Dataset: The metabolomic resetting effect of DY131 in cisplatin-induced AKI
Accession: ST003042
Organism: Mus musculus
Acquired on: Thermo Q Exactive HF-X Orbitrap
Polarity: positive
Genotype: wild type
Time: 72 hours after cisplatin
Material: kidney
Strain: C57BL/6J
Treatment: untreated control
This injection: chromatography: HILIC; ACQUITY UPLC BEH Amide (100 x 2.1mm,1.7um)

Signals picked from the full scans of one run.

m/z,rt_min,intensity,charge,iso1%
251.2,8.84,1.1e4,-,-
139.1,8.86,6.8e4,-,-
197.1,8.86,4.4e4,-,-
292.2,8.86,1.4e4,-,-
191.1,8.87,4.6e4,-,-
202.1,8.87,3.9e4,-,-
548.8,8.87,2.4e4,-,-
281.1,8.87,1.3e4,-,-
260.2,8.90,8.2e4,-,-
301.2,8.90,7.5e4,-,-
280.2,8.90,2.9e4,-,-
236.1,8.92,6.2e4,-,-
308.2,8.92,2.9e4,-,-
225.2,8.93,9.1e4,-,-
157.1,8.93,6.5e4,-,-
162.1,8.93,5.7e4,-,-
187.1,8.93,4.4e4,-,-
254.1,8.93,1.9e4,-,-
129.1,8.95,9.5e4,-,-
320.2,8.95,3.3e4,-,-
257.1,8.95,2.1e4,-,-
324.1,8.95,1.7e4,-,-
292.2,8.95,1.3e4,-,-
976.2,8.97,4.7e4,-,-
976.5,8.97,4.6e4,-,-
878.8,8.97,4.0e4,-,-
976.4,8.97,4.0e4,-,-
799.2,8.97,1.9e4,-,-
74.1,8.98,4.4e4,-,-
990.7,8.98,3.5e4,-,-
891.3,8.98,1.9e4,-,-
81.0,8.98,1.1e4,-,-
165.0,9.00,2.2e5,-,-
209.2,9.00,7.4e4,-,-
240.1,9.00,4.9e4,-,-
478.8,9.00,2.9e4,-,-
177.1,9.00,2.8e4,-,-
320.2,9.00,2.7e4,-,-
325.2,9.00,2.4e4,-,-
290.2,9.00,1.5e4,-,-
218.1,9.01,5.8e4,-,-
91.1,9.01,2.8e4,-,-
202.1,9.01,2.6e4,-,-
879.6,9.01,1.2e4,-,-
179.1,9.03,2.0e4,-,-
221.1,9.03,1.5e4,-,-
292.1,9.03,1.5e4,-,-
434.7,9.05,1.9e5,-,-
435.2,9.05,7.3e4,-,-
322.2,9.05,2.1e4,-,-
165.0,9.06,2.0e5,-,-
234.1,9.06,4.6e4,-,-
279.0,9.06,1.5e4,-,-
135.1,9.06,1.4e4,-,-
297.2,9.06,1.1e4,-,-
168.1,9.08,2.1e4,-,-
491.8,9.09,1.7e5,-,-
492.3,9.09,5.9e4,-,-
427.7,9.11,1.4e5,-,-
209.2,9.11,7.2e4,-,-
177.1,9.11,2.0e4,-,-
255.2,9.11,1.5e4,-,-
283.1,9.11,1.0e4,-,-
188.2,9.12,3.1e5,-,-
310.2,9.12,8.4e4,1,23
385.7,9.12,8.3e4,-,-
239.1,9.12,6.5e4,-,-
386.2,9.12,4.2e4,-,-
428.2,9.12,4.0e4,-,-
257.1,9.12,2.5e4,-,-
266.1,9.12,2.0e4,-,-
254.1,9.12,1.9e4,-,-
267.1,9.12,1.3e4,-,-
215.1,9.12,1.1e4,-,-
75.1,9.12,7.3e3,-,-
193.1,9.14,8.7e4,-,-
337.1,9.14,6.6e4,-,-
289.3,9.14,4.9e4,-,-
179.1,9.14,4.4e4,-,-
117.1,9.14,3.0e4,-,-
408.2,9.14,2.8e4,-,-
344.2,9.14,2.5e4,-,-
221.1,9.14,2.1e4,-,-
193.6,9.14,1.7e4,-,-
426.0,9.14,1.7e4,-,-
263.0,9.14,1.3e4,-,-
319.2,9.14,1.2e4,-,-
432.2,9.14,9.8e3,-,-
225.2,9.16,1.0e5,-,-
484.8,9.16,8.2e4,-,-
106.1,9.16,7.9e4,-,-
167.1,9.16,3.5e4,-,-
325.2,9.16,2.7e4,-,-
214.6,9.17,4.8e4,-,-
281.2,9.17,1.8e4,-,-
302.8,9.17,1.5e4,-,-
186.1,9.19,6.6e4,-,-
179.6,9.19,2.1e4,-,-
210.2,9.19,2.1e4,-,-
179.1,9.20,1.2e5,-,-
236.1,9.20,6.1e4,-,-
279.0,9.20,1.2e4,-,-
199.1,9.22,1.2e5,-,-
152.1,9.22,9.5e4,-,-
177.1,9.22,2.5e4,-,-
269.1,9.22,1.9e4,-,-
380.8,9.22,1.1e4,-,-
508.0,9.22,8.6e3,-,-
199.6,9.24,2.5e4,-,-
264.2,9.24,1.4e4,-,-
304.1,9.24,7.7e3,-,-
224.1,9.25,4.3e4,-,-
298.2,9.25,2.0e4,-,-
234.1,9.27,2.7e4,-,-
103.1,9.27,1.4e4,-,-
244.2,9.27,1.4e4,-,-
185.6,9.28,1.8e4,-,-
292.2,9.28,1.6e4,-,-
82.1,9.28,1.5e4,-,-
369.2,9.30,3.4e5,1,19
107.1,9.30,2.1e4,-,-
373.9,9.30,7.5e3,-,-
151.6,9.31,3.0e5,-,-
165.0,9.31,1.9e5,-,-
195.1,9.33,2.4e4,-,-
340.0,9.33,1.2e4,-,-
240.1,9.33,1.1e4,-,-
282.2,9.33,8.7e3,-,-
324.2,9.33,8.3e3,-,-
177.1,9.35,2.9e4,-,-
276.0,9.35,7.4e3,-,-
287.1,9.35,6.3e3,-,-
213.6,9.36,1.4e4,-,-
276.1,9.36,8.5e3,-,-
325.2,9.38,2.9e4,-,-
244.2,9.38,1.4e4,-,-
253.1,9.38,1.2e4,-,-
866.7,9.38,1.1e4,-,-
230.2,9.38,9.8e3,-,-
209.2,9.39,8.1e4,-,-
187.1,9.39,3.3e4,-,-
323.2,9.39,2.1e4,-,-
237.2,9.41,7.4e4,-,-
236.1,9.41,6.1e4,-,-
375.1,9.41,1.5e4,-,-
215.1,9.41,1.0e4,-,-
446.1,9.41,7.7e3,-,-
279.1,9.46,1.2e4,-,-
236.1,9.47,7.7e4,-,-
177.1,9.47,2.9e4,-,-
217.1,9.47,2.3e4,-,-
292.2,9.47,1.3e4,-,-
229.1,9.47,9.8e3,-,-
235.1,9.47,9.0e3,-,-
210.2,9.51,2.2e4,-,-
264.2,9.51,9.1e3,-,-
325.2,9.52,2.7e4,-,-
476.3,9.52,2.3e4,-,-
476.8,9.52,1.3e4,-,-
338.1,9.52,1.2e4,-,-
214.1,9.52,1.0e4,-,-
218.1,9.52,6.2e3,-,-
242.2,9.54,2.8e4,-,-
195.1,9.54,2.7e4,-,-
220.1,9.54,8.4e3,-,-
192.1,9.56,9.4e3,-,-
165.1,9.57,2.0e5,-,-
206.7,9.57,8.8e4,-,-
237.2,9.57,7.6e4,-,-
212.2,9.57,6.0e4,-,-
315.1,9.57,1.1e4,-,-
292.2,9.59,1.4e4,-,-
297.1,9.59,1.1e4,-,-
279.1,9.60,1.2e4,-,-
508.0,9.60,8.8e3,-,-
322.2,9.62,1.9e4,-,-
294.2,9.64,1.8e4,-,-
209.2,9.65,8.4e4,1,20
412.2,9.65,2.0e4,-,-
412.7,9.65,1.1e4,-,-
201.1,9.65,9.5e3,-,-
300.9,9.67,1.9e4,-,-
216.1,9.67,1.1e4,-,-
537.2,9.67,6.2e3,-,-
297.1,9.68,9.1e3,-,-
433.3,9.70,1.1e4,-,-
256.3,9.72,3.6e4,-,-
72.1,9.72,2.4e4,-,-
195.1,9.72,2.4e4,-,-
177.1,9.73,3.1e4,-,-
183.1,9.73,1.6e4,-,-
264.2,9.73,1.1e4,-,-
252.2,9.75,7.6e4,-,-
310.2,9.75,7.5e4,-,-
182.0,9.75,4.5e4,-,-
238.2,9.75,3.3e4,-,-
202.1,9.75,2.3e4,-,-
252.7,9.75,1.5e4,-,-
260.2,9.75,1.1e4,-,-
215.1,9.75,8.1e3,-,-
298.2,9.75,6.5e3,-,-
257.1,9.76,2.6e4,-,-
292.2,9.76,1.5e4,-,-
261.1,9.76,1.2e4,-,-
433.3,9.76,9.0e3,-,-
324.2,9.76,8.0e3,-,-
256.3,9.78,3.6e4,-,-
308.2,9.78,2.8e4,-,-
160.1,9.78,1.4e4,-,-
501.2,9.78,9.5e3,-,-
282.2,9.80,1.0e4,-,-
153.1,9.81,7.4e4,-,-
287.1,9.81,8.1e3,-,-
325.2,9.83,2.9e4,-,-
211.1,9.83,2.3e4,-,-
107.1,9.83,2.1e4,-,-
92.1,9.83,1.2e4,-,-
446.1,9.83,7.3e3,-,-
359.1,9.84,6.7e4,1,18
224.1,9.84,4.9e4,-,-
430.2,9.84,2.6e4,-,-
280.2,9.84,2.3e4,-,-
307.2,9.84,1.3e4,-,-
248.1,9.84,1.1e4,-,-
277.1,9.84,8.0e3,-,-
479.2,9.84,5.4e3,-,-
198.1,9.86,1.7e4,-,-
292.2,9.86,1.5e4,-,-
457.2,9.86,7.4e3,-,-
315.1,9.88,9.7e3,-,-
235.2,9.88,9.1e3,-,-
281.0,9.91,4.8e4,1,29
325.2,9.91,3.0e4,-,-
220.9,9.91,2.4e4,-,-
292.2,9.91,1.8e4,-,-
240.1,9.91,1.0e4,-,-
297.1,9.91,6.9e3,-,-
288.3,9.92,3.0e5,1,20
328.2,9.92,7.7e4,1,21
233.9,9.92,2.6e4,-,-
278.1,9.92,1.9e4,-,-
209.2,9.94,1.4e5,1,20
106.1,9.94,8.1e4,-,-
351.2,9.94,2.5e4,-,-
250.2,9.94,2.0e4,-,-
219.2,9.94,8.3e3,-,-
263.2,9.94,6.1e3,-,-
194.2,9.95,2.0e5,-,-
237.2,9.95,1.2e5,-,-
212.2,9.95,8.8e4,-,-
310.2,9.95,8.1e4,-,-
74.1,9.95,5.4e4,-,-
325.2,9.95,3.2e4,-,-
190.1,9.95,3.2e4,-,-
191.0,9.95,2.4e4,-,-
253.2,9.95,1.5e4,-,-
294.2,9.95,1.3e4,-,-
204.1,9.95,1.2e4,-,-
82.1,9.95,1.1e4,-,-
235.2,9.95,9.6e3,-,-
297.2,9.95,8.1e3,-,-
225.2,9.97,9.8e4,-,-
153.1,9.97,7.7e4,-,-
238.2,9.97,4.4e4,-,-
166.1,9.97,3.9e4,-,-
187.1,9.97,3.5e4,-,-
199.2,9.97,3.5e4,-,-
235.9,9.97,2.9e4,-,-
151.1,9.97,2.7e4,-,-
242.2,9.97,2.7e4,-,-
150.1,9.97,1.5e4,-,-
164.1,9.97,1.3e4,-,-
220.1,9.97,1.2e4,-,-
276.2,9.97,9.1e3,-,-
260.2,9.97,7.4e3,-,-
196.1,9.99,1.3e4,-,-
279.2,9.99,1.0e4,-,-
310.2,10.00,6.3e4,-,-
233.2,10.00,1.0e4,-,-
536.2,10.02,1.4e4,-,-
292.2,10.02,1.4e4,-,-
433.3,10.04,8.3e3,-,-
235.2,10.05,1.0e4,-,-
324.1,10.05,9.4e3,-,-
191.2,10.07,4.8e4,-,-
134.1,10.07,2.3e4,-,-
663.5,10.07,1.2e4,-,-
83.1,10.08,3.0e5,-,-
153.1,10.08,6.7e4,-,-
103.1,10.08,1.7e4,-,-
217.1,10.08,1.2e4,-,-
269.1,10.08,1.1e4,-,-
290.1,10.08,8.9e3,-,-
256.3,10.10,3.1e5,1,16
386.1,10.12,3.2e4,-,-
302.1,10.12,1.5e4,-,-
315.1,10.12,1.4e4,-,-
192.1,10.12,8.0e3,-,-
199.2,10.13,3.2e4,-,-
200.1,10.13,3.0e4,-,-
179.1,10.13,1.7e4,-,-
297.1,10.13,4.7e3,-,-
80.0,10.15,3.0e4,-,-
325.2,10.15,2.4e4,-,-
225.2,10.16,6.2e4,-,-
196.2,10.16,1.2e4,-,-
332.1,10.16,7.2e3,-,-
181.0,10.18,1.4e5,-,-
177.1,10.18,6.1e4,-,-
199.2,10.18,2.9e4,-,-
323.1,10.18,1.0e4,-,-
223.1,10.18,7.6e3,-,-
432.2,10.20,7.8e3,-,-
189.1,10.20,6.7e3,-,-
387.1,10.20,5.4e3,-,-
323.2,10.21,9.5e3,-,-
253.2,10.21,8.9e3,-,-
75.1,10.21,5.2e3,-,-
183.1,10.23,1.1e4,-,-
330.1,10.23,1.0e4,-,-
287.1,10.23,7.8e3,-,-
250.2,10.25,1.0e4,-,-
235.2,10.25,6.2e3,-,-
685.2,10.25,5.8e3,-,-
311.2,10.26,9.4e3,-,-
402.1,10.26,9.3e3,-,-
214.1,10.26,7.6e3,-,-
234.2,10.26,5.6e3,-,-
282.2,10.26,5.3e3,-,-
211.2,10.30,1.4e4,-,-
157.1,10.30,9.8e3,-,-
237.2,10.31,6.3e4,-,-
264.2,10.33,4.3e3,-,-
260.2,10.35,6.4e3,-,-
288.1,10.36,3.3e4,-,-
269.1,10.36,7.9e3,-,-
538.2,10.36,5.9e3,-,-
362.9,10.36,4.6e3,-,-
211.2,10.38,1.2e4,-,-
420.3,10.38,6.7e3,-,-
261.1,10.38,5.5e3,-,-
435.2,10.38,4.5e3,-,-
197.2,10.40,1.5e4,-,-
332.1,10.40,4.8e3,-,-
157.1,10.41,1.2e4,-,-
161.1,10.41,9.2e3,-,-
346.9,10.45,9.8e3,-,-
334.1,10.45,7.4e3,-,-
240.2,10.45,3.7e3,-,-
196.2,10.46,1.2e4,-,-
234.2,10.46,6.6e3,-,-
235.1,10.46,5.0e3,-,-
432.2,10.48,7.4e3,-,-
329.2,10.48,6.0e3,-,-
898.8,10.48,4.5e3,-,-
75.1,10.48,4.0e3,-,-
759.2,10.48,3.8e3,-,-
298.3,10.50,4.3e3,-,-
140.1,10.51,6.4e4,-,-
244.9,10.53,5.0e3,-,-
287.1,10.53,4.1e3,-,-
211.2,10.55,1.0e4,-,-
161.0,10.55,1.0e4,-,-
189.1,10.55,3.9e3,-,-
311.2,10.56,8.7e3,-,-
457.2,10.56,4.4e3,-,-
303.0,10.60,4.0e3,-,-
782.6,10.63,2.0e4,-,-
900.8,10.63,1.2e4,1,47
346.1,10.63,1.1e4,-,-
322.2,10.63,7.8e3,-,-
309.2,10.63,4.9e3,-,-
307.2,10.63,4.2e3,-,-
97.1,10.65,8.7e4,-,-
212.2,10.65,6.0e4,-,-
806.6,10.65,3.9e4,-,-
792.6,10.65,3.4e4,1,52
72.1,10.65,8.1e3,-,-
907.8,10.65,5.9e3,-,-
611.2,10.68,8.3e3,-,-
323.2,10.68,6.2e3,-,-
176.1,10.68,5.9e3,-,-
140.1,10.70,8.2e4,-,-
186.1,10.70,7.0e3,-,-
97.1,10.72,8.3e4,-,-
212.2,10.72,6.6e4,-,-
792.6,10.72,3.8e4,1,57
808.6,10.72,1.3e4,-,-
346.1,10.72,1.2e4,-,-
760.5,10.72,8.3e3,-,-
759.2,10.75,3.9e3,-,-
304.1,10.75,3.7e3,-,-
902.8,10.76,2.3e4,1,75
877.8,10.76,5.7e3,-,-
234.2,10.76,4.5e3,-,-
208.2,10.78,1.7e5,-,-
703.6,10.78,4.8e3,-,-
233.1,10.78,4.1e3,-,-
322.1,10.78,4.1e3,-,-
346.1,10.80,1.1e4,-,-
